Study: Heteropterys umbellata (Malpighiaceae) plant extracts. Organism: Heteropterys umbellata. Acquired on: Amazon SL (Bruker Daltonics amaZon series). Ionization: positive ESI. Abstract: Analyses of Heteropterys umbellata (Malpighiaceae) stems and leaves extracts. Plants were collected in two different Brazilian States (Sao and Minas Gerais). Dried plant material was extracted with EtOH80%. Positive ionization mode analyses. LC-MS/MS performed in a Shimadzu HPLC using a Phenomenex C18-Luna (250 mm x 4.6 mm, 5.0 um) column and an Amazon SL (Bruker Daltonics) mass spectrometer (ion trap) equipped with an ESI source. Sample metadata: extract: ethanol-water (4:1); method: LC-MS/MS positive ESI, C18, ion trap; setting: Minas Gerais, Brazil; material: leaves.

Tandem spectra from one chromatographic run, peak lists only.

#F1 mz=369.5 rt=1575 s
181.1 | 100
181.5 | 11
237.1 | 43
251.1 | 29
252.9 | 21

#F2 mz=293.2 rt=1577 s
233.2 | 16
235.1 | 100
235.3 | 25
235.6 | 5

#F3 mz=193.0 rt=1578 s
133.1 | 1
151.2 | 1
164.9 | 1
175.1 | 3
191.3 | 2
193.1 | 100

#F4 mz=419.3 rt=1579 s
123.4 | 21
137.1 | 24
197.1 | 54
211.0 | 49
212.9 | 20
237.1 | 33
271.1 | 100
301.0 | 30
313.8 | 20
327.1 | 26
345.1 | 85
383.1 | 22
385.2 | 28
400.5 | 26

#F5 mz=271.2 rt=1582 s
123.2 | 10
137.2 | 4
158.9 | 20
182.3 | 30
197.1 | 100
197.5 | 11
238.3 | 67
238.7 | 6

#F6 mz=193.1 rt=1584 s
59.0 | 2
133.2 | 2
134.2 | 2
151.2 | 1
175.1 | 3
193.1 | 100
193.4 | 23

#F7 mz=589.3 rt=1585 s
211.1 | 100
255.1 | 64
271.0 | 50
283.1 | 49
311.2 | 81
327.2 | 82
329.1 | 67
341.1 | 55
367.1 | 61
385.2 | 70
401.2 | 52
459.2 | 71
570.4 | 52
571.3 | 54

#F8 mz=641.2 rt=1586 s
193.1 | 38
211.0 | 54
271.1 | 39
279.1 | 42
285.1 | 45
293.1 | 63
345.2 | 100
375.2 | 37
387.2 | 38
402.3 | 37
419.2 | 52
493.2 | 45
567.3 | 76
568.5 | 60

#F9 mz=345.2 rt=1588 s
123.3 | 83
123.6 | 18
123.8 | 6
173.2 | 19
211.2 | 42
271.1 | 100
271.4 | 32

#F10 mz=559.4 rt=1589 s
183.1 | 52
221.1 | 60
237.0 | 100
253.1 | 72
295.2 | 56
311.2 | 65
337.1 | 47
353.1 | 94
385.2 | 55
427.2 | 76
471.3 | 97
485.3 | 57
499.2 | 49
541.3 | 52

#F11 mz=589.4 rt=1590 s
211.1 | 55
223.1 | 55
255.1 | 100
267.1 | 68
280.3 | 56
285.2 | 73
325.0 | 53
345.2 | 56
397.2 | 51
399.2 | 53
459.2 | 72
469.3 | 53
515.3 | 57
571.2 | 72

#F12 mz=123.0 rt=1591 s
95.5 | 1
95.9 | 1
123.3 | 100

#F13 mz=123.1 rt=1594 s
122.3 | 13
123.3 | 100

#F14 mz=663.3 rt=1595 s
212.0 | 65
251.0 | 90
255.0 | 100
267.0 | 63
285.1 | 63
307.1 | 63
309.2 | 92
325.1 | 64
329.1 | 96
345.3 | 62
385.2 | 70
401.2 | 64
515.2 | 65
589.2 | 79

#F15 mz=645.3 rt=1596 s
209.0 | 55
267.1 | 73
269.2 | 58
309.3 | 58
311.2 | 76
325.1 | 100
369.2 | 70
381.2 | 69
413.3 | 63
455.3 | 54
457.2 | 54
557.3 | 54
571.2 | 63
608.6 | 54

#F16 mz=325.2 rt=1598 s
181.1 | 91
181.5 | 10
209.9 | 100
210.4 | 11
218.9 | 35
219.4 | 4
251.3 | 5
307.2 | 40

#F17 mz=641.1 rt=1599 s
178.9 | 47
197.1 | 67
211.0 | 77
251.3 | 67
267.0 | 50
345.1 | 77
359.2 | 54
381.1 | 100
387.2 | 68
397.1 | 47
433.2 | 68
477.3 | 52
493.4 | 54
567.2 | 55

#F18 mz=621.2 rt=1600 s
240.2 | 63
253.1 | 85
269.1 | 57
284.9 | 80
299.0 | 59
311.2 | 92
339.2 | 79
341.1 | 62
357.2 | 56
373.2 | 55
413.2 | 100
433.2 | 59
547.3 | 57
603.4 | 71

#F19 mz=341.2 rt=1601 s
181.1 | 19
182.9 | 12
193.0 | 13
209.2 | 18
210.1 | 10
249.1 | 10
252.1 | 14
253.1 | 18
267.1 | 16
305.0 | 39
322.2 | 26
323.2 | 34
341.2 | 100
341.6 | 22

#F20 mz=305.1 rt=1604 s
139.1 | 100
139.5 | 12
157.1 | 29
231.1 | 87
231.4 | 9

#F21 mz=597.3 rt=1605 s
201.1 | 61
211.1 | 60
269.2 | 52
281.1 | 56
307.1 | 82
349.0 | 75
351.2 | 100
365.2 | 72
490.4 | 67
499.2 | 80
523.5 | 57
561.2 | 83
579.2 | 90
597.3 | 66

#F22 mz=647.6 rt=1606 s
211.2 | 73
237.1 | 54
281.3 | 47
309.2 | 62
311.3 | 60
341.1 | 53
351.1 | 42
355.1 | 53
367.3 | 43
369.2 | 51
393.1 | 43
459.2 | 43
515.2 | 100
516.2 | 51

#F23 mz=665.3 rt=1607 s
197.0 | 65
255.0 | 84
269.1 | 100
271.0 | 67
311.1 | 65
345.1 | 63
357.1 | 60
431.2 | 55
451.4 | 50
517.3 | 59
577.6 | 80
591.4 | 92
631.4 | 47
647.4 | 52

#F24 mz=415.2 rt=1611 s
195.2 | 31
197.1 | 27
209.1 | 69
227.1 | 24
255.1 | 62
267.1 | 100
277.1 | 30
281.1 | 29
283.2 | 50
323.1 | 31
383.1 | 28
390.8 | 37
396.2 | 31
397.2 | 65

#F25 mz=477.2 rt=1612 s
197.1 | 41
211.0 | 18
255.1 | 62
269.1 | 33
271.1 | 55
279.1 | 24
284.9 | 18
329.2 | 42
396.2 | 17
402.1 | 31
403.3 | 100
403.6 | 24
459.2 | 82
459.7 | 19

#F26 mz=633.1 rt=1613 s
253.1 | 51
267.2 | 72
295.1 | 54
315.2 | 63
325.1 | 66
329.1 | 76
341.2 | 100
353.4 | 45
354.3 | 77
369.2 | 67
383.1 | 69
387.2 | 65
468.2 | 46
597.2 | 51

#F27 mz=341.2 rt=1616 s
209.1 | 28
210.1 | 100
210.5 | 12
252.2 | 32
322.4 | 9

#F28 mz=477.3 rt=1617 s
195.0 | 31
197.1 | 42
211.1 | 20
231.0 | 24
239.1 | 21
255.2 | 42
271.2 | 41
285.1 | 38
329.2 | 39
345.2 | 23
403.2 | 53
423.2 | 22
459.3 | 100
459.6 | 35

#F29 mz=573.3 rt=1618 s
237.1 | 65
269.2 | 81
281.1 | 45
291.1 | 48
295.1 | 60
309.2 | 100
311.1 | 45
327.2 | 43
351.2 | 52
365.1 | 41
425.3 | 49
443.3 | 54
499.3 | 46
541.3 | 54

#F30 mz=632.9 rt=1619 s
193.1 | 50
237.2 | 62
255.2 | 61
267.1 | 65
271.0 | 61
279.2 | 50
295.1 | 86
311.3 | 100
367.1 | 56
409.3 | 48
471.2 | 52
501.1 | 59
557.1 | 71
559.2 | 77

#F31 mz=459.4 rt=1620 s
133.4 | 13
135.2 | 15
218.9 | 14
221.0 | 100
239.1 | 37
265.2 | 15
307.2 | 12
310.1 | 16
357.2 | 13
371.3 | 18
414.1 | 18
423.1 | 17
434.1 | 12
441.2 | 15

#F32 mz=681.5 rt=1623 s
223.1 | 100
253.2 | 78
255.0 | 66
292.2 | 41
341.2 | 64
385.2 | 53
399.3 | 45
407.2 | 41
417.2 | 42
419.2 | 86
427.0 | 47
473.2 | 40
620.2 | 52
649.4 | 52

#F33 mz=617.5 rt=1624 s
197.0 | 77
223.0 | 71
251.2 | 100
269.1 | 62
281.1 | 83
295.1 | 87
327.2 | 86
369.2 | 83
485.2 | 81
529.3 | 69
531.2 | 100
571.4 | 71
585.3 | 70
598.9 | 69

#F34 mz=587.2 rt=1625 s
209.0 | 100
226.0 | 66
237.3 | 48
243.0 | 51
251.1 | 85
253.1 | 70
255.0 | 47
279.1 | 64
283.1 | 56
341.1 | 50
367.1 | 49
381.1 | 43
415.2 | 52
467.2 | 53

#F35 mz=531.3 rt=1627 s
291.1 | 47
367.1 | 100
367.5 | 11
494.2 | 51
494.6 | 5

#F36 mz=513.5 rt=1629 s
209.0 | 76
210.1 | 79
253.0 | 73
255.1 | 67
295.1 | 61
307.2 | 68
309.2 | 61
325.2 | 60
337.1 | 52
365.2 | 50
422.3 | 51
425.3 | 100
477.1 | 53
494.2 | 76

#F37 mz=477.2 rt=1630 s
169.1 | 25
171.2 | 27
181.2 | 30
197.0 | 25
211.0 | 42
255.1 | 100
269.1 | 60
329.2 | 34
335.3 | 58
376.2 | 29
402.1 | 41
403.2 | 93
419.3 | 26
459.2 | 65

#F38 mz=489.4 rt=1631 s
209.0 | 45
266.1 | 41
267.2 | 46
269.1 | 39
271.1 | 47
283.1 | 66
329.2 | 71
341.2 | 70
401.2 | 42
415.2 | 100
443.1 | 42
453.3 | 53
470.3 | 50
471.3 | 43

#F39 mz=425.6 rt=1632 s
250.9 | 100
251.3 | 10
277.2 | 100
277.6 | 11
319.2 | 37
365.3 | 22
367.3 | 55
367.7 | 7
385.7 | 75
386.1 | 8
389.3 | 51
389.7 | 5
403.0 | 43
403.4 | 5

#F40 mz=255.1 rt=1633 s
121.9 | 8
123.3 | 52
123.7 | 5
137.4 | 22
153.1 | 5
181.1 | 21
197.1 | 35
223.0 | 100
223.4 | 9
237.1 | 21

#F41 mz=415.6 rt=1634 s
193.0 | 21
195.2 | 14
195.9 | 8
209.0 | 25
240.0 | 14
240.3 | 16
255.1 | 22
267.1 | 37
271.1 | 14
281.1 | 100
281.5 | 11
371.9 | 35
381.2 | 36
383.1 | 8

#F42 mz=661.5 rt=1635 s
209.1 | 47
253.1 | 62
271.2 | 47
291.1 | 65
313.1 | 53
323.3 | 57
325.1 | 64
327.1 | 63
340.2 | 45
369.4 | 43
383.2 | 81
575.3 | 47
626.5 | 53
627.4 | 100

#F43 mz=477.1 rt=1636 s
181.1 | 37
197.1 | 38
211.1 | 21
255.1 | 71
267.2 | 22
269.1 | 20
271.1 | 72
285.2 | 31
329.1 | 66
345.2 | 32
403.1 | 100
441.3 | 20
459.3 | 62
460.2 | 36

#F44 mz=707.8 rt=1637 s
239.1 | 62
251.0 | 80
255.1 | 52
305.0 | 57
329.3 | 51
354.2 | 54
373.1 | 58
401.3 | 46
403.2 | 100
411.6 | 89
461.2 | 55
593.9 | 57
619.3 | 58
671.3 | 66

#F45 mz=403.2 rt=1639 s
153.2 | 25
183.1 | 40
193.2 | 100
195.1 | 50
197.2 | 61
226.1 | 45
237.2 | 36
255.2 | 27
269.1 | 41
281.1 | 46
302.9 | 28
311.1 | 39
329.2 | 62
371.2 | 46

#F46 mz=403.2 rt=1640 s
137.2 | 37
345.1 | 52
345.4 | 5
369.2 | 100
369.6 | 12

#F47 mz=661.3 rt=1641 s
211.1 | 57
239.1 | 56
251.1 | 90
269.1 | 61
271.1 | 85
295.2 | 61
313.1 | 100
355.2 | 87
357.1 | 82
369.3 | 83
381.2 | 68
457.2 | 65
513.2 | 72
587.2 | 96

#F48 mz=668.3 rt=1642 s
271.1 | 67
309.2 | 59
329.1 | 68
345.2 | 100
346.2 | 44
351.2 | 79
371.1 | 97
375.1 | 46
477.2 | 54
479.3 | 43
501.2 | 70
591.3 | 66
593.3 | 61
603.9 | 51

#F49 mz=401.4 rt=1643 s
123.4 | 19
180.0 | 44
197.1 | 59
199.0 | 21
251.2 | 20
253.0 | 29
255.1 | 27
271.2 | 25
285.1 | 24
311.3 | 23
313.2 | 37
327.1 | 35
383.2 | 100
401.2 | 19

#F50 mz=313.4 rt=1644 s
123.2 | 19
137.3 | 47
137.7 | 5
219.2 | 100
219.6 | 12

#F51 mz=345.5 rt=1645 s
193.2 | 14
196.9 | 19
271.0 | 100
271.4 | 25
305.8 | 16
312.3 | 19

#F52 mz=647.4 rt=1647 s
195.0 | 81
237.2 | 44
267.1 | 85
271.2 | 40
307.0 | 47
311.2 | 56
329.1 | 100
339.2 | 44
341.2 | 66
363.3 | 41
371.1 | 43
385.2 | 49
399.2 | 66
425.3 | 53

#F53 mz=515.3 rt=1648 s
237.1 | 64
239.2 | 45
240.2 | 38
243.1 | 41
267.1 | 60
271.1 | 44
281.1 | 39
293.1 | 43
309.2 | 100
367.2 | 94
399.2 | 44
441.2 | 53
496.2 | 56
497.4 | 56

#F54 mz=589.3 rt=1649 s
197.1 | 76
253.0 | 88
255.2 | 46
269.1 | 51
283.0 | 49
311.1 | 83
327.1 | 79
329.2 | 100
341.2 | 57
369.2 | 47
441.1 | 66
459.2 | 81
553.2 | 60
571.3 | 52

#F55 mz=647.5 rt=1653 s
211.0 | 79
255.0 | 66
283.1 | 66
297.2 | 50
311.2 | 54
323.2 | 53
325.1 | 55
341.3 | 100
375.2 | 53
385.2 | 64
425.2 | 67
503.2 | 52
574.1 | 62
628.1 | 50

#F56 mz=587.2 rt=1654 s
181.0 | 42
209.1 | 76
223.0 | 60
239.0 | 42
309.1 | 100
325.1 | 45
339.2 | 62
341.2 | 46
351.2 | 44
385.3 | 63
455.1 | 96
492.2 | 49
499.2 | 55
513.4 | 45

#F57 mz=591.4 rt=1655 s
191.2 | 66
195.1 | 75
197.2 | 87
209.0 | 55
255.1 | 100
283.2 | 51
325.2 | 49
329.1 | 63
357.1 | 64
369.3 | 65
371.2 | 69
403.1 | 70
503.2 | 73
555.4 | 48

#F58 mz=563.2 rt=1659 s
181.1 | 63
197.1 | 87
209.2 | 100
239.2 | 60
255.1 | 78
267.2 | 69
283.1 | 76
285.1 | 60
299.1 | 57
343.2 | 73
355.1 | 72
431.2 | 96
489.2 | 65
545.3 | 80

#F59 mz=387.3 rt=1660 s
137.2 | 22
183.1 | 25
195.1 | 8
215.0 | 12
237.1 | 8
255.1 | 39
297.3 | 18
299.1 | 10
313.1 | 10
331.2 | 100
331.5 | 20
332.1 | 13
369.2 | 31
387.2 | 9

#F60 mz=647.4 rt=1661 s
255.2 | 45
267.1 | 58
301.1 | 48
311.1 | 100
313.1 | 40
329.1 | 40
367.1 | 55
369.3 | 83
383.2 | 32
411.1 | 33
442.2 | 34
445.4 | 37
559.3 | 39
573.3 | 77
